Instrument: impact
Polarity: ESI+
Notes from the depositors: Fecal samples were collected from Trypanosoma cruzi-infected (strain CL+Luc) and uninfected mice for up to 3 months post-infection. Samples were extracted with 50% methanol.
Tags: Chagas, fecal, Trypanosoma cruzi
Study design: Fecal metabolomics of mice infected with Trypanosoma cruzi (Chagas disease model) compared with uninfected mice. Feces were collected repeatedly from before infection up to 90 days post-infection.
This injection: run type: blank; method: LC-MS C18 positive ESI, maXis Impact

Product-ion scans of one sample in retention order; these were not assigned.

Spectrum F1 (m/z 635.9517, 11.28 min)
strong (>30%): 158.969 226.957
medium (5-30%): 90.981 117.096 175.141 233.178 362.929 380.246 409.270 438.296 438.798 447.297 467.317 467.818 496.336 496.836 505.333 525.348 525.861 554.376 554.879 563.382 583.394 583.899 621.419 632.421 633.374 633.421

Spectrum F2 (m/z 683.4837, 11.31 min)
strong (>30%): 87.050 117.097 157.127 175.137 191.133 389.254 409.270 438.289 446.293 447.290 460.301 475.316 496.335 504.327 505.340 525.362 533.353 554.387 562.375 591.400 641.447 649.435 679.467 680.472 680.970 681.147 681.217 681.476

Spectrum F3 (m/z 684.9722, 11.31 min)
strong (>30%): 684.970
medium (5-30%): 87.051 117.097 157.126 175.137 380.252 389.251 405.250 409.269 417.269 431.288 438.791 446.293 447.304 467.317 489.331 496.336 504.336 525.354 547.374 554.378 554.879 583.395 583.903 591.390 612.430 620.415 683.444

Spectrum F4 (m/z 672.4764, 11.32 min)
strong (>30%): 669.432 669.942 670.437
medium (5-30%): 87.049 117.095 175.137 200.957 226.960 351.226 366.234 409.266 424.771 429.291 460.304 467.313 467.818 496.339 505.339 525.348 525.858 569.376 593.396 598.903 612.436 641.447 670.211 670.924 670.962

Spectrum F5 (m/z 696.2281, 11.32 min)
strong (>30%): 226.954 496.336 554.378 696.229
medium (5-30%): 117.096 216.924 380.253 389.252 409.273 410.263 438.291 447.301 467.313 467.817 496.844 497.325 505.342 525.358 525.852 554.878 555.374 583.400 584.397 612.414 613.905 642.435 671.450 679.465

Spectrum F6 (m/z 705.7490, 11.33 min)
strong (>30%): 226.955 702.734 702.986
medium (5-30%): 117.096 158.967 203.136 233.183 362.928 389.257 409.268 438.290 453.305 467.311 467.814 489.322 496.338 525.357 583.397 612.915 669.923 670.451 670.963 679.459 684.972 685.482 702.477 703.237 703.486

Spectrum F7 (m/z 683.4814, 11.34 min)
strong (>30%): 87.050 99.085 117.095 388.246 389.253 409.772 417.265 438.292 438.793 447.297 475.310 482.318 496.333 504.331 505.343 525.860 533.346 533.858 554.377 583.392 620.420 621.422 679.459 680.472 680.719 680.972 681.225 681.483

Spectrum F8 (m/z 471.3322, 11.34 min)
strong (>30%): 471.333

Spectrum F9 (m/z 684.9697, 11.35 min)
strong (>30%): 684.970
medium (5-30%): 99.086 108.092 117.094 175.139 233.178 380.250 409.269 417.263 424.278 438.291 447.299 460.311 467.310 475.308 496.335 504.332 511.340 525.355 525.857 533.350 554.376 554.880 583.396 591.392 620.415 621.421 679.464

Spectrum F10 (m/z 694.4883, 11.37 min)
strong (>30%): 117.096 175.138 216.925 226.955 409.267 447.292 467.299 496.330 497.327 525.857 554.372 583.392 641.445 691.465 691.724 691.980 692.223 692.467
medium (5-30%): 233.178 380.253 435.285 525.351 563.373 584.396 613.407 621.424 671.447 679.459

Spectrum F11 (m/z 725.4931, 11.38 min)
strong (>30%): 87.050 725.494
medium (5-30%): 115.081 117.095 157.112 175.135 186.129 203.132 215.147 216.930 226.952 229.147 233.178 255.159 313.205 331.213 380.254 409.275 417.245 447.292 475.280 554.371 621.415 684.978 706.477 706.974 721.736 721.980

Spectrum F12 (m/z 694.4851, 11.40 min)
strong (>30%): 87.048 117.095 158.969 175.133 216.925 226.953 380.241 389.249 410.261 431.276 460.301 467.306 496.323 496.830 525.345 526.350 554.373 563.377 583.395 641.428 642.425 671.453 679.466 681.450 691.476 691.726 691.979 692.465

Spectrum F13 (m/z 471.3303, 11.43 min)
strong (>30%): 471.331
weak (<5%): 469.316

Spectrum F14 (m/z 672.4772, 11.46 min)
strong (>30%): 669.434 669.935 670.436
medium (5-30%): 108.090 157.126 175.137 361.226 389.255 424.285 429.283 438.287 438.799 453.302 467.810 482.317 482.818 487.335 525.356 569.380 583.399 621.423 641.446 646.434 651.434 670.213 670.705 670.794 670.947

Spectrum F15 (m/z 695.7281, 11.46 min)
strong (>30%): 695.729
medium (5-30%): 87.050 117.095 158.968 175.138 216.928 226.957 380.252 391.238 409.277 438.289 438.788 439.282 447.296 467.310 467.816 468.308 496.333 496.838 497.323 525.356 525.858 583.391 584.399 612.422 691.985 692.232 692.469

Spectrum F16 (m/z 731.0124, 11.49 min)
strong (>30%): 117.096 226.957 727.482 727.979 728.258 728.483 728.984
medium (5-30%): 158.967 374.231 395.264 431.284 438.293 453.300 496.330 496.835 505.336 576.370 595.371 612.418 621.417 627.423 628.914 679.459 685.466 695.990 727.907 728.747 729.511

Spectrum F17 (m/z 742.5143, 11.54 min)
strong (>30%): 87.050 117.096 200.126 203.129 739.020 739.249 739.509 739.764
medium (5-30%): 99.084 115.079 157.108 157.129 158.969 175.139 186.129 204.137 233.182 291.227 417.252 481.312 592.386 707.461 713.977 729.504 737.496 739.835 740.030 740.267

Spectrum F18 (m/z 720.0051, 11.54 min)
strong (>30%): 81.038 117.096 158.969 175.137 186.126 226.958 233.179 409.270 429.288 431.281 438.293 447.291 467.311 490.314 496.333 505.341 525.355 547.376 554.373 563.378 577.887 583.900 612.910 621.415 679.455 717.237 717.748 717.986

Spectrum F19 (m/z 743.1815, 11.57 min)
strong (>30%): 81.038 87.049 99.085 117.096 145.086 186.131 203.132 226.955 233.178 394.248 408.271 417.248 429.283 438.285 475.294 505.330 525.355 534.337 641.430 641.917 670.448 737.490 739.511 739.758 741.488
medium (5-30%): 157.126 261.168 351.231

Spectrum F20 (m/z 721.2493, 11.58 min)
strong (>30%): 721.240
medium (5-30%): 87.051 115.084 117.096 158.969 176.070 215.153 216.926 244.168 371.241 389.256 409.268 416.279 431.282 438.284 467.316 488.328 496.349 505.328 518.339 525.356 554.375 577.386 583.395 612.419 641.444 679.461 684.471

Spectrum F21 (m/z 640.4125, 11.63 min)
strong (>30%): 636.934 637.188 637.438 637.689 640.413
medium (5-30%): 226.954 637.940 638.194
weak (<5%): 87.049 90.982 158.969 298.972 637.277 637.351

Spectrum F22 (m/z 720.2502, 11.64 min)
strong (>30%): 87.048 117.094 158.969 175.137 226.956 351.228 389.249 409.270 416.277 431.273 438.283 438.782 447.297 461.303 467.303 505.327 515.006 518.345 525.349 553.377 554.372 554.878 555.370 612.414 670.454 679.457 717.494 717.997

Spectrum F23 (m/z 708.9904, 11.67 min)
strong (>30%): 87.051 115.080 158.969 175.136 226.951 380.250 389.251 409.770 447.297 467.310 468.303 497.322 518.347 555.355 562.368 583.897 641.426 695.717 705.466 705.799 705.992 706.145 706.479 706.732 706.801 706.989 707.140 707.457

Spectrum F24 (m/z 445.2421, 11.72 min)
strong (>30%): 445.244
medium (5-30%): 90.982 175.034 176.068 399.237 400.242 443.264 443.295 443.334

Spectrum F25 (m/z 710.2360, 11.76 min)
strong (>30%): 710.233
medium (5-30%): 117.097 158.968 175.137 226.953 371.239 380.248 438.288 460.307 467.307 467.817 468.312 496.333 525.349 525.857 526.350 555.367 576.394 583.396 583.895 612.416 641.429 641.942 643.430 670.454 671.460 679.469 707.466

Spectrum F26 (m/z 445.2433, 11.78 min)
strong (>30%): 445.245
medium (5-30%): 176.071 341.197 399.237 443.306 443.335
weak (<5%): 175.043

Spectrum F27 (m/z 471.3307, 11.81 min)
strong (>30%): 471.331
medium (5-30%): 469.389
weak (<5%): 135.007

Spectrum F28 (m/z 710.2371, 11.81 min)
strong (>30%): 710.238
medium (5-30%): 117.094 158.969 226.956 380.243 389.248 402.264 415.953 424.274 431.280 435.292 438.294 438.787 439.285 447.299 467.310 525.358 525.862 554.380 584.398 612.922 613.407 620.422 634.929 642.420 670.445
weak (<5%): 496.331 679.475

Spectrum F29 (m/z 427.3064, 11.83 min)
strong (>30%): 90.982 158.969 427.306
medium (5-30%): 226.957 425.286

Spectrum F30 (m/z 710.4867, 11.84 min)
strong (>30%): 710.489
medium (5-30%): 99.085 117.095 157.111 175.136 389.257 409.271 415.938 424.280 438.294 447.292 468.312 496.324 496.839 497.330 518.343 525.355 526.348 554.375 583.389 583.896 584.378 642.430 671.442 679.466 681.457 700.477 707.480

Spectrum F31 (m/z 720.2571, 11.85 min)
strong (>30%): 87.051 117.096 157.126 175.137 226.959 409.276 415.935 431.274 432.282 438.298 447.300 460.302 467.311 496.336 525.356 525.849 583.394 606.400 612.417 612.920 641.443 699.732 699.978 716.991 717.245 717.496 717.734 717.997

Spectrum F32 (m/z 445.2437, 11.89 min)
strong (>30%): 445.243
medium (5-30%): 158.970 175.038 176.069 341.186 399.238 400.246 443.303 443.337
weak (<5%): 318.059 378.080

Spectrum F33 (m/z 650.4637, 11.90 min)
strong (>30%): 647.432 648.433
medium (5-30%): 176.069 186.127 206.143 226.955 312.047 409.265 429.281 438.292 447.297 467.315 505.330 525.348 525.861 554.368 554.901 583.889 612.414 621.427 646.878 646.922 648.117 648.767

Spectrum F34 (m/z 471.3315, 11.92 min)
strong (>30%): 471.332
weak (<5%): 336.068

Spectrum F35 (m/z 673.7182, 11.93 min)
strong (>30%): 673.713
medium (5-30%): 87.048 117.096 157.127 342.220 380.255 402.264 409.267 438.290 453.288 467.324 496.340 511.330 525.352 554.383 583.894 593.387 612.412 641.433 670.440 670.798 670.929 671.120 671.458

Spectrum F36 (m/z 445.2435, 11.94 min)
strong (>30%): 399.236 443.334 445.245
medium (5-30%): 90.983 175.036 176.070 341.198 400.246 443.300

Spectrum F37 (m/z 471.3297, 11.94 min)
strong (>30%): 471.331
weak (<5%): 469.378

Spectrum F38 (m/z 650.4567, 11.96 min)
strong (>30%): 438.288 496.328 554.876 612.412 647.429 648.433
medium (5-30%): 117.095 158.971 175.034 176.070 226.948 273.186 380.256 389.250 409.263 438.791 467.313 496.835 505.339 525.852 554.368 563.381 583.909 612.921 621.432 646.919 647.934 648.103

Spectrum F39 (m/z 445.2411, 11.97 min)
strong (>30%): 445.242
medium (5-30%): 158.970 172.038 175.037 176.071 399.237 443.303 443.333
weak (<5%): 341.194 400.235

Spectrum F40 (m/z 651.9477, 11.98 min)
strong (>30%): 651.946
medium (5-30%): 186.128 226.950 380.245 389.254 409.274 438.292 438.796 447.299 467.313 496.336 496.832 505.339 525.356 525.855 554.363 563.377 583.397 583.899 612.911 621.420 641.429 648.445 649.421 650.434
weak (<5%): 380.751 554.877 612.413

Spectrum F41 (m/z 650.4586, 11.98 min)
strong (>30%): 467.312 554.873 583.390 583.903 647.427 648.435
medium (5-30%): 90.980 158.968 176.068 226.953 233.177 351.226 380.248 389.250 409.264 438.790 496.326 496.840 505.326 525.347 554.378 612.418 613.921 621.418 622.422 646.921 648.107

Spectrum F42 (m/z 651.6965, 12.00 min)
strong (>30%): 651.695
medium (5-30%): 158.968 438.285 467.310 467.820 496.326 525.352 525.853 554.381 554.877 583.394 583.894 621.408 648.441 649.404
weak (<5%): 117.097 186.125 226.955 351.229 389.255 409.268 437.282 438.785 447.295 496.839 563.394 612.907 641.430

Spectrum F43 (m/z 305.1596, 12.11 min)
strong (>30%): 305.159
medium (5-30%): 91.060 212.239 303.144

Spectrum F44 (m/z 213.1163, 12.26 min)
strong (>30%): 213.117
medium (5-30%): 173.097
weak (<5%): 146.090 172.090 198.096

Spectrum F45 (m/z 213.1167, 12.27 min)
strong (>30%): 213.116
medium (5-30%): 173.098
weak (<5%): 119.065 129.051 132.074 146.091 172.092
